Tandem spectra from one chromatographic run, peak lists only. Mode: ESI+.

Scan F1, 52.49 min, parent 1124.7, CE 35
1066.6 <1000>  1065.8 <340>  1106.7 <252>  995.6 <82>  1105.9 <51>  1038.6 <50>  1096.6 <43>

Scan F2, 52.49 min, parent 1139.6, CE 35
1081.6 <1000>  1121.6 <392>  1010.7 <45>

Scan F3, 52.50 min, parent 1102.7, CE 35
666.3 <1000>  665.3 <750>  1084.6 <545>  647.4 <312>  1044.4 <296>  648.4 <290>  486.4 <232>  485.4 <201>  892.5 <156>  971.4 <125>  893.4 <85>  1074.4 <85>  608.4 <75>  607.3 <72>  504.2 <68>  505.3 <67>  989.5 <63>  357.1 <58>

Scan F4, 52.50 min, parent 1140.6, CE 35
1082.6 <1000>  1081.6 <971>  1122.7 <381>  1121.6 <379>  1010.6 <43>

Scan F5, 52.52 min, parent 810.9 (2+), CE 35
736.5 <1000>  680.1 <458>  1164.5 <167>  722.6 <151>  737.4 <133>  666.1 <121>  788.7 <114>  787.9 <107>  1165.6 <94>  793.6 <86>  1221.6 <76>  680.9 <57>  1065.4 <54>  994.4 <49>  1066.6 <48>  801.7 <43>  1222.6 <42>

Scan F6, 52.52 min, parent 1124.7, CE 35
1066.6 <1000>  1065.6 <865>  1106.6 <238>  1105.6 <200>  994.8 <75>  995.8 <68>  1095.6 <40>

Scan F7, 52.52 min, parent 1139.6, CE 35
1081.6 <1000>  1121.6 <393>

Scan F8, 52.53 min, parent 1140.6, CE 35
1082.6 <1000>  1081.6 <892>  1122.7 <410>  1121.7 <356>  1011.6 <43>

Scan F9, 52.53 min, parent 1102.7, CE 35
665.3 <1000>  666.3 <883>  1084.7 <511>  647.3 <377>  485.3 <362>  1044.5 <287>  486.4 <273>  648.3 <261>  1083.7 <162>  892.4 <155>  1043.4 <132>  607.2 <127>  971.4 <87>  608.3 <74>  989.5 <65>  339.2 <63>  504.3 <59>  632.3 <57>

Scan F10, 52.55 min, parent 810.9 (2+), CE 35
736.6 <1000>  680.1 <491>  788.1 <161>  1164.6 <159>  1165.6 <93>  722.6 <82>  665.8 <81>  737.6 <81>  1221.5 <77>  793.1 <73>  1065.5 <68>  666.5 <59>  727.7 <54>  1066.6 <41>  1222.6 <41>

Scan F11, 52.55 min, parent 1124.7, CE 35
1066.7 <1000>  1065.8 <603>  1106.7 <282>  1105.7 <96>  995.6 <84>  1096.6 <49>  1038.7 <49>  994.7 <46>

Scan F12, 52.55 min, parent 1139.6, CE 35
1081.6 <1000>  1121.6 <393>  1010.6 <46>

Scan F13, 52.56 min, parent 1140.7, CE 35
1082.6 <1000>  1081.6 <885>  1122.6 <421>  1121.6 <321>  1010.5 <40>

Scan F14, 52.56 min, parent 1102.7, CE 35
666.4 <1000>  665.4 <786>  1084.7 <578>  648.4 <343>  1044.5 <307>  647.3 <239>  486.3 <211>  485.3 <209>  971.4 <134>  1083.7 <121>  893.5 <101>  892.7 <99>  608.3 <97>  487.3 <67>  339.2 <57>  607.5 <56>  989.5 <55>  633.3 <51>

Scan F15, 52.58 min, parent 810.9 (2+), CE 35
736.6 <1000>  679.9 <292>  680.6 <201>  788.1 <176>  1164.5 <168>  666.1 <100>  737.5 <98>  793.6 <85>  1165.5 <83>  1065.5 <82>  1221.6 <73>  723.0 <67>  722.4 <57>  802.0 <48>  994.5 <46>

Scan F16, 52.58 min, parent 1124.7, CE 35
1066.7 <1000>  1065.7 <815>  1106.7 <237>  1105.7 <190>  995.7 <82>  994.6 <61>  1038.7 <47>  1096.7 <44>

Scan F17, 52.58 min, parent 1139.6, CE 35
1081.6 <1000>  1121.7 <366>  1010.5 <44>

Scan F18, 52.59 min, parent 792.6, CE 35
757.3 <1000>  353.3 <276>  423.2 <148>  369.3 <146>  739.3 <124>  405.3 <124>  387.4 <106>  261.3 <88>  243.3 <79>  335.5 <74>  775.5 <51>

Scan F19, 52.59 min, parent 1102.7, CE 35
665.3 <1000>  666.3 <829>  1084.6 <449>  647.3 <357>  648.3 <314>  485.3 <278>  486.3 <268>  1044.5 <225>  1083.5 <129>  892.5 <104>  1043.4 <99>  607.4 <92>  504.3 <91>  971.5 <75>  339.3 <73>  893.5 <73>  608.4 <69>  989.6 <62>

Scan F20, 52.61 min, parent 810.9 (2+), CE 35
736.4 <1000>  680.1 <861>  737.0 <767>  1164.6 <279>  788.1 <257>  666.1 <194>  1165.6 <158>  723.0 <144>  722.3 <138>  1221.7 <117>  1065.4 <105>  793.2 <91>  1066.6 <69>  794.2 <66>  994.5 <64>  1222.6 <64>  727.8 <63>  1166.7 <54>

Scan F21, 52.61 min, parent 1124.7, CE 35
1066.6 <1000>  1065.7 <980>  1106.7 <231>  1105.7 <230>  994.6 <73>  995.6 <69>

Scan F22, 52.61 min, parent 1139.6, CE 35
1081.6 <1000>  1121.6 <387>  1010.6 <40>

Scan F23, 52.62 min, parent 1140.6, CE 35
1082.6 <1000>  1081.6 <448>  1122.6 <420>  1121.7 <164>  1011.7 <43>

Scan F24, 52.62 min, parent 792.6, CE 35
757.3 <1000>  353.4 <245>  423.1 <138>  387.5 <132>  405.3 <106>  739.4 <95>  369.3 <89>  261.3 <75>  443.4 <58>  335.3 <56>  351.3 <50>

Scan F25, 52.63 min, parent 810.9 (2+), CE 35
736.3 <1000>  737.1 <838>  680.1 <837>  788.1 <314>  1164.6 <271>  666.0 <235>  722.6 <185>  1165.5 <150>  1065.5 <132>  793.2 <120>  1221.7 <116>  801.7 <85>  728.1 <80>  681.0 <80>  794.0 <76>  1222.6 <59>  994.6 <51>  1066.6 <40>

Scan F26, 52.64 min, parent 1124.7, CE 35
1066.6 <1000>  1065.6 <488>  1106.7 <231>  1105.7 <118>  995.6 <69>

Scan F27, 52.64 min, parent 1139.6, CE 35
1081.6 <1000>  1121.6 <379>

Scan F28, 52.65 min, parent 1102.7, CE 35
665.3 <1000>  666.3 <874>  1084.7 <539>  648.3 <289>  647.3 <288>  485.2 <245>  1083.7 <238>  1044.5 <214>  486.3 <186>  892.3 <113>  1043.6 <107>  608.3 <97>  971.6 <90>  893.4 <85>  339.3 <82>  607.6 <79>  745.5 <70>  1074.6 <53>

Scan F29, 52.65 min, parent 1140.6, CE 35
1082.6 <1000>  1081.6 <774>  1122.6 <408>  1121.6 <278>

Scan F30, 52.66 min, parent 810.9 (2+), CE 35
736.3 <1000>  737.0 <865>  680.1 <860>  788.1 <312>  1164.6 <272>  666.2 <246>  1165.5 <159>  793.2 <145>  1221.5 <143>  1065.5 <125>  722.4 <123>  727.6 <113>  723.1 <108>  680.9 <86>  994.5 <78>  1222.5 <75>  789.0 <70>  1066.6 <70>

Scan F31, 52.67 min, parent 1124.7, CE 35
1066.6 <1000>  1065.6 <641>  1106.7 <243>  1105.6 <139>  995.7 <77>  994.6 <50>

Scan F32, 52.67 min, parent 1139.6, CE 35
1081.6 <1000>  1121.6 <382>

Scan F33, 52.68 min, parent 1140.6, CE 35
1082.6 <1000>  1081.6 <988>  1122.7 <382>  1121.7 <361>  1010.6 <44>  1011.6 <42>

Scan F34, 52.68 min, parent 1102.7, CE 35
666.4 <1000>  665.3 <814>  1084.6 <418>  647.3 <287>  485.3 <217>  648.4 <213>  1044.5 <211>  486.4 <153>  1083.8 <130>  971.5 <120>  607.3 <104>  892.5 <103>  339.3 <83>  487.4 <71>  970.5 <57>  608.3 <51>  893.4 <48>  1043.2 <47>

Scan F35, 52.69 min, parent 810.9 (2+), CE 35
736.3 <1000>  737.0 <895>  679.9 <468>  680.5 <420>  788.1 <324>  1164.6 <304>  722.6 <236>  666.1 <222>  1165.6 <164>  1221.6 <155>  1065.5 <117>  793.3 <111>  994.4 <84>  727.8 <84>  1222.6 <75>  801.7 <70>  1066.4 <63>  794.0 <57>

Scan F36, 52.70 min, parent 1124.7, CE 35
1066.6 <1000>  1065.7 <410>  1106.7 <200>  1105.8 <118>  995.6 <65>  1096.8 <50>  994.6 <42>

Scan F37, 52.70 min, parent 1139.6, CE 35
1081.6 <1000>  1121.6 <385>  1010.6 <48>

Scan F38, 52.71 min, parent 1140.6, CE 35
1082.6 <1000>  1081.6 <746>  1122.6 <433>  1121.7 <271>  1010.5 <47>

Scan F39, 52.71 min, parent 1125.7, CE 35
1066.7 <1000>  1067.6 <858>  1106.7 <277>  1107.7 <227>  1066.1 <177>  995.6 <79>  996.7 <56>

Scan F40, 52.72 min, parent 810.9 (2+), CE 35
680.1 <1000>  736.3 <877>  737.0 <857>  788.1 <362>  1164.5 <270>  666.0 <247>  722.7 <229>  793.3 <167>  1165.5 <143>  727.6 <108>  1221.6 <104>  1065.5 <98>  1222.6 <80>  1066.6 <71>  994.5 <68>  802.2 <63>  308.3 <45>  728.4 <44>

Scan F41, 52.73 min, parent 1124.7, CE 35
1066.7 <1000>  1065.7 <859>  1106.7 <264>  1105.7 <197>  994.6 <64>  995.7 <62>  1096.7 <45>

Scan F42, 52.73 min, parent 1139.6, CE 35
1081.6 <1000>  1121.6 <381>

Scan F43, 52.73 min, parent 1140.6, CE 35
1082.6 <1000>  1081.6 <917>  1122.6 <413>  1121.6 <310>

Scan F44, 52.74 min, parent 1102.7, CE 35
666.4 <1000>  665.3 <684>  1084.7 <616>  648.3 <385>  1044.5 <279>  647.3 <219>  486.3 <216>  485.4 <185>  892.4 <174>  893.4 <118>  487.3 <87>  989.6 <81>  971.6 <80>  1074.4 <74>  339.3 <72>  608.4 <69>  834.6 <69>  607.2 <67>

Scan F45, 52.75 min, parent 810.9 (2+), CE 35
736.6 <1000>  680.1 <479>  1164.6 <229>  788.1 <147>  722.4 <110>  1165.6 <98>  737.4 <97>  665.9 <89>  1065.5 <80>  666.6 <74>  793.6 <66>  681.0 <56>  727.8 <55>  1221.6 <54>  801.7 <49>  723.2 <45>

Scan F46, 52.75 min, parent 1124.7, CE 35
1066.6 <1000>  1065.6 <695>  1106.6 <259>  1105.6 <165>  995.7 <77>  994.6 <53>  1096.6 <40>

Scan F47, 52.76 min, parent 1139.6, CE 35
1081.6 <1000>  1121.6 <383>  1010.5 <43>

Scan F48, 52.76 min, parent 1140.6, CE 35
1082.6 <1000>  1081.6 <589>  1122.6 <404>  1121.6 <226>

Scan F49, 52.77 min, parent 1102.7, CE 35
666.4 <1000>  665.3 <719>  1084.7 <553>  648.4 <276>  486.2 <180>  647.3 <174>  1044.4 <171>  892.3 <133>  485.2 <120>  608.3 <118>  607.4 <101>  746.3 <76>  971.1 <72>  1043.8 <50>  874.3 <48>  989.4 <48>  834.4 <46>  339.2 <44>

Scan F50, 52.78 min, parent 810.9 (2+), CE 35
737.1 <1000>  736.3 <966>  680.1 <834>  788.1 <329>  1164.5 <311>  1165.6 <190>  1065.6 <160>  722.5 <151>  727.8 <126>  665.8 <121>  666.5 <120>  1221.6 <120>  723.1 <109>  681.0 <107>  793.1 <100>  1066.6 <86>  1222.7 <75>  801.6 <64>

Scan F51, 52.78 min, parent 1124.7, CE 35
1066.7 <1000>  1106.7 <260>  1065.8 <237>  995.6 <54>

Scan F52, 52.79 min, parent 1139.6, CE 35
1081.6 <1000>  1121.6 <428>

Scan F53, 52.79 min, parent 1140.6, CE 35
1082.6 <1000>  1081.6 <648>  1122.6 <400>  1121.6 <236>

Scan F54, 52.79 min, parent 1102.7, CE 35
666.3 <1000>  665.2 <683>  1084.6 <522>  648.3 <389>  647.3 <242>  1044.5 <212>  486.3 <189>  485.3 <156>  892.4 <119>  1083.9 <116>  1074.4 <84>  487.4 <81>  608.4 <78>  893.6 <75>  971.3 <74>  339.3 <68>  971.9 <64>  607.5 <62>

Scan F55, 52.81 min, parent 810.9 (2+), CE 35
736.4 <1000>  737.0 <932>  680.0 <764>  1164.5 <304>  666.1 <274>  722.6 <185>  1065.5 <149>  787.9 <149>  1165.6 <136>  788.6 <128>  1222.7 <102>  793.3 <102>  727.8 <96>  1221.5 <90>  681.0 <70>  801.7 <65>  1066.5 <60>  794.0 <58>

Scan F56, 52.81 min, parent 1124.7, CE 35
1065.7 <1000>  1066.6 <979>  1106.7 <283>  1105.7 <244>  995.7 <82>  994.6 <80>  1095.6 <41>

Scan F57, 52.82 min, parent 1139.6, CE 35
1081.6 <1000>  1121.6 <363>  1010.7 <41>

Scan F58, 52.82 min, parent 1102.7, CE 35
666.3 <1000>  665.3 <577>  1084.6 <467>  647.4 <258>  648.3 <232>  486.3 <208>  485.3 <186>  1044.5 <183>  971.6 <113>  339.1 <96>  608.3 <81>  892.4 <79>  989.5 <71>  487.3 <63>  1074.5 <59>  607.3 <58>  1043.7 <55>  893.3 <54>

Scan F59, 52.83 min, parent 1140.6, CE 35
1081.7 <1000>  1082.6 <979>  1122.6 <409>  1121.7 <376>

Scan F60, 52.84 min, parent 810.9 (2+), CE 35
736.4 <1000>  737.0 <916>  680.5 <490>  679.8 <443>  788.1 <361>  1164.6 <318>  722.7 <292>  666.1 <257>  1165.6 <189>  1221.6 <146>  793.6 <145>  1065.5 <106>  1222.7 <77>  727.8 <75>  994.5 <70>  792.7 <53>  1066.6 <51>  801.7 <47>

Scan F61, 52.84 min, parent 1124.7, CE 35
1066.7 <1000>  1065.7 <964>  1106.7 <259>  1105.7 <206>  994.6 <68>  995.6 <63>  1038.6 <43>

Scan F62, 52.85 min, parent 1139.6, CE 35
1081.6 <1000>  1121.6 <341>  1010.5 <43>

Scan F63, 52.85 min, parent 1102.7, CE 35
666.3 <1000>  665.3 <815>  1084.7 <500>  486.3 <259>  1044.6 <250>  648.3 <230>  647.3 <220>  485.3 <198>  893.4 <112>  607.4 <109>  971.6 <109>  892.4 <99>  608.4 <82>  339.3 <76>  1043.9 <70>  1074.6 <65>  989.4 <61>  745.5 <58>

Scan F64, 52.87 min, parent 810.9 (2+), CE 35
736.3 <1000>  737.0 <923>  680.1 <819>  722.7 <331>  788.1 <307>  1164.5 <252>  1165.6 <220>  666.1 <220>  1065.5 <155>  1221.6 <142>  793.3 <127>  680.9 <106>  794.1 <93>  727.7 <92>  1166.7 <87>  1222.5 <71>  789.1 <66>  723.5 <60>

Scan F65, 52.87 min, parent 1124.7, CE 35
1066.6 <1000>  1065.6 <541>  1106.6 <268>  1105.6 <130>  995.6 <73>

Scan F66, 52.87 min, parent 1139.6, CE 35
1081.6 <1000>  1121.6 <390>

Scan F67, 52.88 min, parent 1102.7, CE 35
666.3 <1000>  665.3 <913>  1084.7 <750>  648.4 <292>  485.3 <280>  647.5 <246>  486.4 <236>  1044.4 <199>  1083.8 <198>  607.4 <158>  971.6 <110>  892.5 <108>  339.2 <105>  608.5 <95>  891.6 <94>  1043.3 <76>  504.4 <65>  893.4 <62>

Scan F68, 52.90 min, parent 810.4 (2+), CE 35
736.3 <1000>  680.1 <833>  737.0 <690>  788.1 <324>  1164.6 <316>  666.1 <224>  722.7 <188>  1165.6 <170>  1065.5 <155>  793.1 <144>  1221.6 <125>  680.9 <91>  728.1 <86>  794.1 <81>  1066.7 <76>  994.5 <68>  1222.6 <68>  801.8 <67>

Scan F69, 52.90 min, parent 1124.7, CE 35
1066.7 <1000>  1065.8 <679>  1106.7 <267>  1105.6 <134>  995.7 <65>  994.6 <48>

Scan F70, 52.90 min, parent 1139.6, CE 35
1081.6 <1000>  1121.6 <386>

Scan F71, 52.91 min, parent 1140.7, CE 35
1082.6 <1000>  1081.6 <572>  1122.7 <394>  1121.6 <216>  1011.7 <44>

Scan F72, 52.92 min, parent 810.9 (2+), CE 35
736.6 <1000>  680.1 <473>  788.1 <188>  722.7 <154>  1164.5 <148>  666.1 <139>  793.4 <95>  1065.5 <88>  1165.6 <82>  737.4 <76>  1221.6 <62>  681.0 <61>  994.5 <40>

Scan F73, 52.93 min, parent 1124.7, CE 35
1066.7 <1000>  1065.6 <598>  1106.7 <254>  1105.7 <122>  995.6 <81>  994.6 <44>

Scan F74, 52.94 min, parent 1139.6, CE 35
1081.6 <1000>  1121.6 <384>

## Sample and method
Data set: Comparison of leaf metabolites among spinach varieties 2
